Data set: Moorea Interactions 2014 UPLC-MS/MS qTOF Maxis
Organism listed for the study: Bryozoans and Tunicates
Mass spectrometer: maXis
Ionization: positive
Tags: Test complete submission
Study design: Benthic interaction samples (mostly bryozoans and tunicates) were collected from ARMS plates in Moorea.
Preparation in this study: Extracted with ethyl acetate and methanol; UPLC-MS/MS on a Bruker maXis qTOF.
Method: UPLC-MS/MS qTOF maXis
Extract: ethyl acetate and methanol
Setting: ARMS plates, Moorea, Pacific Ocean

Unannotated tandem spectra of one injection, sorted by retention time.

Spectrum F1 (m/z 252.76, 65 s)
"m/z","RelativeIntensity"
"252.76","36"
"248.74","22"
"236.75","35"
"235.77","25"
"234.76","100"
"216.76","47"
"209.78","24"
"206.78","26"
"199.76","34"
"198.76","51"
"198.29","24"
"181.78","28"
"180.78","42"
"176.80","27"
"172.83","25"
"158.80","27"
"128.97","21"
"58.42","28"

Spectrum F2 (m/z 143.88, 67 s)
"m/z","RelativeIntensity"
"134.86","30"
"134.83","26"
"134.37","79"
"133.87","56"
"124.88","43"
"117.35","8"
"116.87","34"
"116.84","24"
"98.38","34"
"97.88","100"
"77.96","40"
"48.70","4"

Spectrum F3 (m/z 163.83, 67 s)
"m/z","RelativeIntensity"
"155.33","53"
"150.92","41"
"146.84","35"
"144.86","49"
"143.96","37"
"143.37","35"
"136.84","41"
"134.37","54"
"133.87","87"
"129.81","52"
"125.37","46"
"124.88","64"
"122.91","60"
"118.84","45"
"107.88","42"
"106.88","100"
"97.89","60"
"49.25","39"

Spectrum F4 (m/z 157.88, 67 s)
"m/z","RelativeIntensity"
"152.83","50"
"144.87","30"
"140.81","26"
"137.85","33"
"134.83","100"
"133.87","82"
"126.87","32"
"125.37","27"
"124.87","27"
"124.86","29"
"120.84","27"
"115.88","34"
"115.41","24"
"108.87","32"
"106.88","56"
"97.88","24"
"91.96","30"
"72.26","29"

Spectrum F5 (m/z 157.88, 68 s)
"m/z","RelativeIntensity"
"155.91","34"
"152.83","37"
"151.87","32"
"142.87","100"
"136.83","44"
"134.83","49"
"133.87","49"
"124.87","39"
"120.85","56"
"116.84","49"
"115.88","83"
"107.88","34"
"106.88","37"
"100.27","31"
"98.38","39"
"97.88","80"
"88.88","41"
"70.06","33"

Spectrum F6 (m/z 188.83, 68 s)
"m/z","RelativeIntensity"
"176.84","42"
"164.84","50"
"158.85","49"
"156.84","100"
"152.83","47"
"142.70","37"
"140.86","87"
"134.84","79"
"122.86","54"
"120.87","47"
"117.66","40"
"116.84","48"
"108.86","47"
"106.87","48"
"104.71","36"
"100.88","52"
"84.40","38"
"67.71","38"

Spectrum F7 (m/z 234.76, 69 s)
"m/z","RelativeIntensity"
"234.76","80"
"232.78","51"
"218.76","55"
"217.77","71"
"212.77","64"
"198.77","100"
"194.21","58"
"184.82","55"
"174.85","51"
"156.85","43"
"138.89","47"
"134.83","46"
"128.92","48"
"126.34","58"
"104.83","63"
"98.90","43"
"97.88","48"
"90.80","47"

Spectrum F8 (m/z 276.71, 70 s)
"m/z","RelativeIntensity"
"274.72","34"
"243.22","34"
"234.76","72"
"231.75","34"
"216.78","54"
"214.79","46"
"212.77","46"
"209.72","36"
"208.73","44"
"200.78","38"
"197.74","38"
"172.82","40"
"170.83","36"
"158.85","33"
"152.88","44"
"134.83","100"
"102.84","51"
"100.85","35"

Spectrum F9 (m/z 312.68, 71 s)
"m/z","RelativeIntensity"
"294.68","100"
"278.70","22"
"277.69","22"
"276.68","24"
"269.70","31"
"260.68","22"
"258.69","24"
"253.20","23"
"248.71","24"
"240.76","28"
"232.91","26"
"230.74","42"
"218.19","30"
"212.34","24"
"122.01","25"
"97.37","28"
"80.03","25"
"47.73","25"

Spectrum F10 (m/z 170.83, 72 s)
"m/z","RelativeIntensity"
"170.82","21"
"154.86","28"
"153.83","22"
"152.83","42"
"136.84","18"
"134.83","65"
"134.38","28"
"133.87","31"
"124.87","20"
"117.84","21"
"116.84","100"
"116.38","29"
"97.88","22"
"97.36","22"
"82.58","24"
"78.18","25"
"63.19","24"
"46.51","21"

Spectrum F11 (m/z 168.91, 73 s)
"m/z","RelativeIntensity"
"152.83","22"
"134.83","28"
"120.84","25"
"120.83","18"
"118.78","22"
"116.84","100"
"115.88","36"
"114.87","29"
"105.99","12"
"88.88","24"
"64.42","28"

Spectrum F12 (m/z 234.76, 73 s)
"m/z","RelativeIntensity"
"234.76","100"
"214.75","31"
"214.26","30"
"204.75","32"
"198.77","57"
"184.82","38"
"180.78","62"
"179.77","30"
"176.76","33"
"173.95","30"
"156.86","35"
"128.88","36"
"122.86","39"
"120.85","28"
"106.97","35"
"104.14","33"
"100.85","33"
"96.17","33"

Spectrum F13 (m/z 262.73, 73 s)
"m/z","RelativeIntensity"
"254.75","44"
"253.72","33"
"252.75","40"
"251.77","36"
"242.69","40"
"240.75","32"
"236.78","41"
"234.77","100"
"216.76","65"
"216.71","62"
"201.77","36"
"200.84","40"
"198.90","40"
"194.75","37"
"178.78","38"
"166.76","49"
"134.87","38"
"130.90","41"

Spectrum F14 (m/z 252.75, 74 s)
"m/z","RelativeIntensity"
"236.77","43"
"235.75","29"
"234.77","64"
"226.99","28"
"216.76","83"
"213.75","32"
"213.53","25"
"208.76","37"
"198.77","100"
"184.81","27"
"180.87","25"
"180.76","25"
"176.76","28"
"172.83","34"
"115.87","29"
"109.19","26"
"76.24","25"
"51.96","29"

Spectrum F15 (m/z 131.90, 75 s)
"m/z","RelativeIntensity"
"129.91","37"
"124.88","62"
"119.03","39"
"117.84","41"
"115.88","53"
"110.92","47"
"106.88","49"
"97.88","100"
"89.39","44"
"88.42","54"
"87.48","5"
"52.89","58"

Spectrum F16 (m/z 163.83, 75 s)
"m/z","RelativeIntensity"
"152.85","36"
"143.87","46"
"142.87","44"
"134.84","33"
"134.37","39"
"133.87","40"
"132.84","34"
"128.84","32"
"125.88","50"
"124.88","100"
"120.85","49"
"118.84","36"
"116.88","34"
"116.84","70"
"115.88","41"
"107.38","34"
"106.96","45"
"97.89","50"

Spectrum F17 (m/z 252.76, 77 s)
"m/z","RelativeIntensity"
"252.76","26"
"235.76","27"
"234.76","88"
"217.75","20"
"216.77","100"
"212.91","20"
"199.75","18"
"198.77","38"
"182.79","19"
"169.50","21"
"168.84","19"
"166.82","20"
"165.85","21"
"165.77","19"
"161.01","21"
"156.85","24"
"138.83","22"
"125.63","20"

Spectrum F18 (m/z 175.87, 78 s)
"m/z","RelativeIntensity"
"175.83","43"
"158.84","48"
"156.84","37"
"153.35","39"
"150.83","45"
"146.85","39"
"138.84","100"
"134.86","45"
"131.90","49"
"122.85","66"
"120.86","73"
"119.14","48"
"118.92","47"
"118.37","36"
"100.85","35"
"97.88","53"
"48.99","50"
"48.88","34"

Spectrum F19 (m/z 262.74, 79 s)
"m/z","RelativeIntensity"
"244.74","31"
"236.76","23"
"235.76","41"
"234.76","43"
"230.73","23"
"226.74","25"
"218.76","54"
"216.76","34"
"208.76","28"
"206.78","26"
"204.77","27"
"198.77","100"
"195.73","25"
"180.87","25"
"180.51","22"
"177.78","23"
"105.86","29"
"69.83","38"

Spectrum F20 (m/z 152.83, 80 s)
"m/z","RelativeIntensity"
"152.83","61"
"136.83","25"
"134.84","58"
"131.90","35"
"118.87","26"
"117.02","5"
"116.84","100"
"106.91","31"
"91.04","26"
"69.60","27"

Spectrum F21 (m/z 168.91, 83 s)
"m/z","RelativeIntensity"
"152.83","100"
"134.83","34"
"134.73","33"
"125.87","28"
"120.93","31"
"119.40","7"
"116.84","51"
"114.96","23"
"109.78","27"
"98.90","30"
"97.91","11"
"92.88","28"
"86.01","4"
"74.16","31"
"48.01","26"

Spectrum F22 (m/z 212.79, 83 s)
"m/z","RelativeIntensity"
"186.83","13"
"174.84","15"
"144.86","14"
"142.87","54"
"137.83","15"
"133.87","100"
"132.84","15"
"126.87","20"
"125.14","11"
"124.87","17"
"123.88","17"
"120.86","17"
"116.84","18"
"115.88","18"
"104.87","11"
"98.38","22"
"97.88","14"
"88.88","14"

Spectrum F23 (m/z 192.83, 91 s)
"m/z","RelativeIntensity"
"186.79","17"
"177.84","30"
"176.84","48"
"176.79","37"
"158.84","100"
"156.84","64"
"152.83","61"
"151.21","11"
"146.93","34"
"142.83","40"
"117.96","17"
"117.85","53"
"116.88","40"
"116.84","64"
"107.17","20"
"97.69","40"
"62.09","33"

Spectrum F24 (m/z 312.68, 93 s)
"m/z","RelativeIntensity"
"300.67","23"
"294.68","100"
"291.17","35"
"278.75","25"
"277.70","22"
"276.68","43"
"275.88","24"
"269.71","31"
"268.71","31"
"261.73","28"
"260.70","30"
"259.69","48"
"224.25","28"
"204.97","34"
"185.77","23"
"134.86","27"
"130.90","23"
"98.97","23"

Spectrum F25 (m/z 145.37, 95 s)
"m/z","RelativeIntensity"
"143.85","31"
"142.87","44"
"140.93","14"
"138.84","26"
"136.54","20"
"130.07","26"
"124.87","100"
"122.86","31"
"120.85","36"
"117.98","39"
"116.84","38"
"104.86","24"
"98.01","24"

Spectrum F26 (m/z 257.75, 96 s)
"m/z","RelativeIntensity"
"252.75","32"
"250.78","29"
"249.24","44"
"237.76","26"
"237.61","7"
"236.76","41"
"234.75","29"
"220.75","18"
"220.58","38"
"216.76","100"
"200.77","35"
"200.69","26"
"186.76","23"
"174.81","26"
"150.63","27"
"138.85","18"
"75.28","4"
"46.09","31"

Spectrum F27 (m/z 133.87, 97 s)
"m/z","RelativeIntensity"
"133.96","13"
"133.87","58"
"120.99","43"
"117.84","44"
"116.84","39"
"116.38","49"
"115.88","100"
"106.89","48"
"94.95","28"
"88.88","30"
"86.44","31"
"59.82","38"

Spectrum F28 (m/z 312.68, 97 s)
"m/z","RelativeIntensity"
"312.95","37"
"308.66","32"
"294.68","100"
"288.68","30"
"278.66","38"
"276.68","66"
"269.70","36"
"269.18","34"
"262.69","33"
"258.69","59"
"251.71","40"
"243.72","34"
"224.35","36"
"222.77","41"
"216.71","38"
"201.84","29"
"200.79","33"
"176.76","33"

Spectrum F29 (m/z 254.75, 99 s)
"m/z","RelativeIntensity"
"252.75","42"
"252.71","25"
"248.71","25"
"236.76","30"
"234.76","100"
"230.88","26"
"216.76","29"
"201.76","25"
"198.77","62"
"198.13","37"
"196.28","34"
"184.76","31"
"174.85","26"
"158.80","28"
"152.92","30"
"114.19","27"
"102.46","26"
"47.05","26"

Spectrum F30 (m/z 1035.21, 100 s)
"m/z","RelativeIntensity"
"944.28","20"
"944.23","16"
"943.34","15"
"943.24","100"
"882.91","16"
"845.01","15"
"793.17","24"

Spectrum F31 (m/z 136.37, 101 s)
"m/z","RelativeIntensity"
"134.83","71"
"134.37","26"
"130.12","19"
"116.84","100"
"97.91","33"
"97.88","38"

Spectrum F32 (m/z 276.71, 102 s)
"m/z","RelativeIntensity"
"274.06","42"
"247.75","38"
"244.74","36"
"235.76","48"
"234.76","100"
"215.71","48"
"212.75","45"
"208.43","42"
"203.75","59"
"198.78","86"
"192.88","42"
"163.83","43"
"159.40","37"
"152.83","39"
"116.84","39"
"80.07","47"
"53.72","40"
"52.73","35"

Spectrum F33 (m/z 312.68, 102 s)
"m/z","RelativeIntensity"
"312.97","30"
"296.69","31"
"295.69","33"
"294.68","100"
"292.18","32"
"291.66","30"
"282.22","32"
"281.66","35"
"276.69","52"
"269.70","27"
"264.71","35"
"260.70","27"
"251.71","37"
"242.72","34"
"221.75","44"
"152.93","27"
"135.95","27"
"133.88","42"

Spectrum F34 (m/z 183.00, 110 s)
"m/z","RelativeIntensity"
"176.83","25"
"172.83","22"
"163.83","23"
"145.88","37"
"143.87","22"
"142.87","71"
"138.85","22"
"134.87","27"
"134.83","26"
"133.87","100"
"128.84","29"
"124.88","60"
"120.86","27"
"109.98","24"
"107.88","23"
"107.38","22"
"97.88","26"
"88.89","24"

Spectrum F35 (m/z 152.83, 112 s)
"m/z","RelativeIntensity"
"152.83","100"
"142.87","45"
"137.85","33"
"134.84","63"
"118.79","40"
"117.84","19"
"116.84","59"
"97.88","36"

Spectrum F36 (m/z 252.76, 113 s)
"m/z","RelativeIntensity"
"252.75","60"
"240.75","29"
"236.78","25"
"236.76","30"
"235.75","27"
"234.76","90"
"216.80","23"
"216.76","100"
"208.77","24"
"199.76","24"
"198.79","27"
"198.77","57"
"198.69","23"
"193.48","27"
"183.77","26"
"176.75","25"
"160.78","23"
"148.19","25"

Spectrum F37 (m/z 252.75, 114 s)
"m/z","RelativeIntensity"
"252.75","28"
"236.76","48"
"235.76","35"
"234.79","19"
"234.76","100"
"232.78","19"
"216.76","24"
"213.77","19"
"199.77","18"
"198.76","40"
"197.79","21"
"190.77","19"
"178.79","17"
"174.85","19"
"117.70","21"
"96.03","20"
"47.10","18"
"46.75","21"

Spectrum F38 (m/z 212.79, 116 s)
"m/z","RelativeIntensity"
"191.27","37"
"190.77","28"
"174.83","33"
"173.33","34"
"158.87","33"
"158.80","31"
"154.83","41"
"143.37","38"
"142.87","60"
"136.93","31"
"134.87","29"
"133.87","64"
"125.83","31"
"124.87","66"
"115.87","29"
"110.89","30"
"97.88","100"
"96.92","34"

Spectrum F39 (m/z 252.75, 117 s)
"m/z","RelativeIntensity"
"252.74","91"
"234.76","86"
"217.75","56"
"216.76","90"
"206.78","39"
"199.77","50"
"198.77","81"
"181.77","39"
"179.84","32"
"173.79","35"
"156.85","100"
"152.83","43"
"112.90","42"
"91.37","37"
"82.58","38"
"81.19","39"
"79.59","39"
"63.19","32"

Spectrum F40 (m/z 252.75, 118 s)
"m/z","RelativeIntensity"
"252.74","20"
"234.76","100"
"233.77","23"
"229.00","24"
"218.77","21"
"217.77","24"
"216.76","60"
"207.78","21"
"200.27","21"
"198.77","51"
"181.27","26"
"180.80","24"
"160.86","27"
"140.25","25"
"128.97","22"
"109.01","27"
"106.92","20"
"63.82","20"

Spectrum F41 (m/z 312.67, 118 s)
"m/z","RelativeIntensity"
"299.66","41"
"294.67","100"
"277.75","35"
"276.69","92"
"272.67","33"
"270.82","36"
"263.65","37"
"260.69","31"
"258.70","35"
"255.67","39"
"253.72","36"
"231.24","41"
"219.70","34"
"208.75","30"
"206.73","39"
"189.86","31"
"169.88","43"
"96.88","35"

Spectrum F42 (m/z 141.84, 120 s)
"m/z","RelativeIntensity"
"141.95","38"
"128.95","31"
"117.24","15"
"101.87","34"
"90.98","100"

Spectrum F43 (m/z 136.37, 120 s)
"m/z","RelativeIntensity"
"134.84","100"
"133.87","14"
"119.84","20"
"116.84","22"
"113.91","28"
"107.88","23"
"98.38","24"
"97.88","25"
"63.98","20"

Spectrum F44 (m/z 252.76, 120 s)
"m/z","RelativeIntensity"
"252.75","38"
"234.76","100"
"232.78","28"
"218.77","43"
"216.77","35"
"213.75","24"
"198.77","96"
"196.78","23"
"181.79","27"
"178.77","25"
"170.83","27"
"148.33","22"
"139.87","25"
"136.83","21"
"130.89","25"
"122.93","31"
"119.04","26"
"74.34","28"

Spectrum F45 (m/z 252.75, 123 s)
"m/z","RelativeIntensity"
"252.75","27"
"236.76","42"
"235.74","20"
"234.76","81"
"223.77","20"
"218.76","21"
"216.76","23"
"213.74","23"
"200.79","22"
"200.76","18"
"198.77","100"
"196.75","18"
"172.82","19"
"140.46","18"
"138.79","19"
"108.84","19"
"96.29","21"
"69.67","18"

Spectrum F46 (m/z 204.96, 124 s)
"m/z","RelativeIntensity"
"184.82","52"
"183.83","58"
"176.84","45"
"174.85","62"
"171.85","43"
"163.84","100"
"156.85","79"
"155.87","57"
"145.83","55"
"142.96","44"
"140.87","45"
"132.35","59"
"122.88","56"
"122.82","45"
"120.86","53"
"106.88","57"
"104.87","35"
"97.88","67"

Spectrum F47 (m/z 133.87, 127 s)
"m/z","RelativeIntensity"
"133.86","31"
"133.84","28"
"116.84","100"
"115.87","74"
"108.87","76"
"106.88","79"
"98.38","91"
"97.88","100"
"93.47","74"
"90.98","84"
"76.49","10"
"75.73","86"
"67.68","10"
"55.08","90"

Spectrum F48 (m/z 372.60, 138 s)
"m/z","RelativeIntensity"
"372.60","40"
"358.08","21"
"355.60","32"
"354.60","100"
"351.59","39"
"346.59","60"
"336.61","27"
"325.18","39"
"318.61","52"
"314.91","15"
"278.16","24"
"253.68","37"
"236.72","30"
"205.79","32"
"200.87","21"
"194.78","38"
"150.28","20"
"51.28","38"

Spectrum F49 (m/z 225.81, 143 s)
"m/z","RelativeIntensity"
"212.76","10"
"209.76","27"
"202.81","29"
"198.80","20"
"191.78","29"
"177.13","11"
"166.82","17"
"156.85","36"
"149.82","7"
"138.85","100"
"134.94","34"
"134.84","33"
"120.85","17"
"118.85","39"
"117.87","32"
"104.87","27"
"102.78","31"
"73.01","38"

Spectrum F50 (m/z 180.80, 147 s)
"m/z","RelativeIntensity"
"178.89","19"
"178.85","35"
"162.78","20"
"161.84","27"
"160.92","33"
"155.86","19"
"152.83","33"
"137.86","35"
"134.83","100"
"116.84","18"
"116.37","31"
"101.87","19"
"79.48","4"

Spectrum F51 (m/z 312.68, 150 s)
"m/z","RelativeIntensity"
"312.69","29"
"295.68","27"
"294.68","53"
"290.66","31"
"278.61","25"
"276.68","100"
"267.71","29"
"259.68","25"
"258.69","26"
"254.72","27"
"199.71","25"
"180.39","32"
"166.30","29"
"165.35","36"
"158.91","36"
"141.60","35"
"133.89","33"
"74.45","32"

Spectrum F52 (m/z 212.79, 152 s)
"m/z","RelativeIntensity"
"202.79","34"
"194.81","37"
"163.83","38"
"156.85","55"
"150.84","37"
"146.88","44"
"145.83","41"
"142.87","75"
"134.83","59"
"134.37","34"
"133.87","100"
"128.34","37"
"116.84","36"
"106.88","48"
"104.87","39"
"97.88","36"
"94.09","34"
"89.88","34"

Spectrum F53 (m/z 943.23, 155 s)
"m/z","RelativeIntensity"
"943.22","100"
"941.45","31"
"852.97","12"
"508.35","3"
"456.02","13"
"388.02","17"
"276.35","53"
"166.73","4"
"111.00","7"

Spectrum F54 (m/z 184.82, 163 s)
"m/z","RelativeIntensity"
"174.84","47"
"170.82","34"
"156.84","59"
"142.87","43"
"138.84","38"
"134.97","35"
"134.86","43"
"133.87","100"
"128.86","40"
"124.87","36"
"116.83","38"
"115.88","44"
"106.88","35"
"101.48","35"
"98.39","38"
"81.18","45"
"67.41","36"
"63.46","47"

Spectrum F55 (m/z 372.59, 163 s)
"m/z","RelativeIntensity"
"372.59","42"
"357.60","36"
"356.58","43"
"354.60","100"
"353.81","42"
"337.59","42"
"336.60","58"
"332.93","38"
"322.66","47"
"318.61","60"
"299.15","59"
"290.66","45"
"285.96","56"
"284.80","58"
"281.67","40"
"265.42","45"
"255.63","40"
"236.79","38"

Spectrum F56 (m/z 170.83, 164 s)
"m/z","RelativeIntensity"
"170.83","40"
"156.84","40"
"154.84","36"
"152.83","100"
"136.83","35"
"134.83","79"
"133.87","74"
"133.46","21"
"127.62","30"
"127.06","24"
"124.87","48"
"117.83","35"
"115.88","46"
"110.95","42"
"107.38","43"
"106.88","37"
"90.84","24"
"88.88","26"

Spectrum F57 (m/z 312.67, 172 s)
"m/z","RelativeIntensity"
"296.67","36"
"286.69","49"
"279.73","39"
"278.68","49"
"276.69","100"
"275.67","35"
"269.70","38"
"258.70","39"
"248.71","40"
"246.21","45"
"244.23","33"
"241.26","40"
"231.75","46"
"220.94","34"
"191.79","58"
"143.19","47"
"114.85","33"
"109.83","34"

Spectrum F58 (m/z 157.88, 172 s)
"m/z","RelativeIntensity"
"144.86","20"
"142.87","48"
"141.95","19"
"138.84","18"
"134.86","19"
"134.83","32"
"133.87","100"
"133.85","21"
"130.44","24"
"125.87","21"
"125.37","24"
"124.88","20"
"120.85","16"
"116.84","29"
"115.88","24"
"107.38","35"
"106.88","39"
"97.88","66"

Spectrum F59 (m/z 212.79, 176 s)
"m/z","RelativeIntensity"
"194.76","33"
"175.84","37"
"173.85","43"
"165.83","28"
"157.85","42"
"152.82","33"
"142.87","38"
"138.85","31"
"136.84","34"
"135.33","29"
"134.87","40"
"133.87","100"
"122.86","29"
"106.88","42"
"105.87","32"
"104.87","32"
"88.88","35"
"66.09","41"

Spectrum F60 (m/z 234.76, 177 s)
"m/z","RelativeIntensity"
"234.76","53"
"216.78","28"
"210.76","27"
"201.75","29"
"200.76","28"
"198.77","100"
"193.78","29"
"180.78","40"
"178.75","31"
"170.82","31"
"161.83","27"
"151.89","36"
"134.84","39"
"132.84","36"
"122.87","55"
"116.84","25"
"106.88","37"
"70.94","26"

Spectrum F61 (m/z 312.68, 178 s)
"m/z","RelativeIntensity"
"312.94","40"
"295.69","41"
"294.68","100"
"276.68","58"
"265.90","37"
"262.70","47"
"259.69","87"
"258.69","76"
"254.71","40"
"249.72","43"
"228.71","49"
"215.72","43"
"174.83","44"
"171.90","46"
"155.85","47"
"150.95","37"
"131.49","40"
"83.87","39"

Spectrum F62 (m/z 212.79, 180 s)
"m/z","RelativeIntensity"
"182.79","60"
"155.33","55"
"154.83","55"
"145.84","52"
"143.37","64"
"142.95","56"
"138.85","55"
"138.83","64"
"134.83","80"
"133.87","100"
"125.88","56"
"124.87","87"
"123.95","57"
"123.88","52"
"106.88","57"
"106.77","56"
"104.88","56"
"98.38","59"

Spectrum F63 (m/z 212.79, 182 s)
"m/z","RelativeIntensity"
"212.75","35"
"192.81","48"
"172.83","35"
"168.84","44"
"143.37","39"
"142.87","50"
"138.84","45"
"134.84","40"
"134.38","36"
"125.86","44"
"124.88","100"
"118.84","53"
"116.83","45"
"116.37","35"
"115.87","70"
"106.88","38"
"97.88","44"
"94.82","40"

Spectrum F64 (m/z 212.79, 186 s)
"m/z","RelativeIntensity"
"174.85","33"
"163.83","43"
"160.85","40"
"158.86","36"
"156.85","52"
"155.34","39"
"154.37","35"
"150.85","32"
"145.84","45"
"142.87","40"
"133.87","100"
"125.87","45"
"124.87","78"
"121.95","35"
"120.86","40"
"115.87","33"
"97.88","34"
"77.54","33"

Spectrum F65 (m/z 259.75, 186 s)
"m/z","RelativeIntensity"
"252.75","63"
"236.75","51"
"234.76","46"
"230.74","56"
"218.76","100"
"216.76","48"
"201.29","76"
"200.77","61"
"198.76","51"
"197.76","56"
"194.75","52"
"170.71","96"
"162.83","60"
"156.72","52"
"124.88","76"
"122.98","41"
"111.68","47"
"50.96","59"

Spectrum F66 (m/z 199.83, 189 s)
"m/z","RelativeIntensity"
"192.84","35"
"176.84","55"
"174.83","61"
"170.82","32"
"168.79","33"
"157.83","35"
"156.84","36"
"144.71","38"
"140.85","100"
"138.84","51"
"131.87","33"
"124.84","37"
"122.87","33"
"122.85","76"
"120.86","87"
"118.84","47"
"116.89","41"
"104.67","45"

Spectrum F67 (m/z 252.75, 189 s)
"m/z","RelativeIntensity"
"237.78","30"
"236.78","28"
"235.76","50"
"234.76","100"
"218.78","26"
"216.79","27"
"216.76","74"
"216.23","29"
"198.77","97"
"191.79","34"
"173.77","29"
"165.82","33"
"156.41","31"
"154.81","31"
"146.88","34"
"143.88","27"
"134.83","27"
"126.42","29"

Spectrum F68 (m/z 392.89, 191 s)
"m/z","RelativeIntensity"
"392.89","100"
"377.61","18"
"354.60","16"
"344.66","21"
"329.63","17"
"319.65","17"
"318.63","16"
"313.57","20"
"300.69","16"
"298.62","21"
"296.61","16"
"292.67","25"
"264.69","20"
"250.88","15"
"227.81","21"
"185.32","16"
"159.90","21"
"112.94","23"

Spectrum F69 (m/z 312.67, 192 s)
"m/z","RelativeIntensity"
"312.67","60"
"310.67","43"
"296.67","37"
"294.68","100"
"288.69","39"
"286.67","44"
"272.66","38"
"272.21","38"
"264.91","40"
"260.68","48"
"258.69","71"
"254.21","56"
"252.23","42"
"250.69","41"
"222.70","37"
"158.80","41"
"148.95","38"
"107.99","48"

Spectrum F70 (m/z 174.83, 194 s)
"m/z","RelativeIntensity"
"174.83","100"
"166.89","25"
"158.85","27"
"158.84","30"
"156.84","52"
"154.83","27"
"150.83","30"
"140.85","30"
"138.84","90"
"136.86","22"
"134.87","28"
"134.83","25"
"133.87","25"
"124.88","33"
"116.83","25"
"88.88","25"
"68.27","24"
"48.63","25"

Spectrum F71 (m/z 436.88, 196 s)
"m/z","RelativeIntensity"
"436.88","100"
"426.76","8"
"395.82","8"
"382.54","9"
"380.67","8"
"368.58","9"
"352.60","8"
"346.54","9"
"342.57","7"
"334.58","7"
"295.22","9"
"290.68","9"
"272.70","10"
"270.70","7"
"257.75","8"
"240.92","9"
"238.73","10"
"198.74","9"

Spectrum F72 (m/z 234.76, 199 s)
"m/z","RelativeIntensity"
"234.76","100"
"216.77","32"
"205.92","32"
"204.77","41"
"199.77","38"
"198.77","43"
"193.79","49"
"167.30","51"
"161.83","41"
"160.77","30"
"158.86","31"
"144.90","30"
"143.43","38"
"131.90","34"
"130.89","34"
"124.86","29"
"116.65","29"
"52.89","30"

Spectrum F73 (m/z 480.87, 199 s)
"m/z","RelativeIntensity"
"480.87","100"
"425.06","27"
"424.49","24"
"398.99","30"
"393.83","23"
"370.52","28"
"367.53","33"
"364.81","23"
"350.55","27"
"349.72","30"
"341.60","39"
"324.96","22"
"315.59","32"
"308.36","27"
"250.32","38"
"196.92","25"
"156.96","21"
"130.98","30"

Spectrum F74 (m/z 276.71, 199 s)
"m/z","RelativeIntensity"
"269.70","44"
"262.24","39"
"260.19","41"
"235.76","40"
"234.76","100"
"218.76","44"
"213.96","39"
"213.75","47"
"209.88","49"
"200.77","49"
"199.77","52"
"198.80","50"
"198.77","50"
"191.79","42"
"170.82","41"
"159.86","38"
"158.76","45"
"93.00","41"
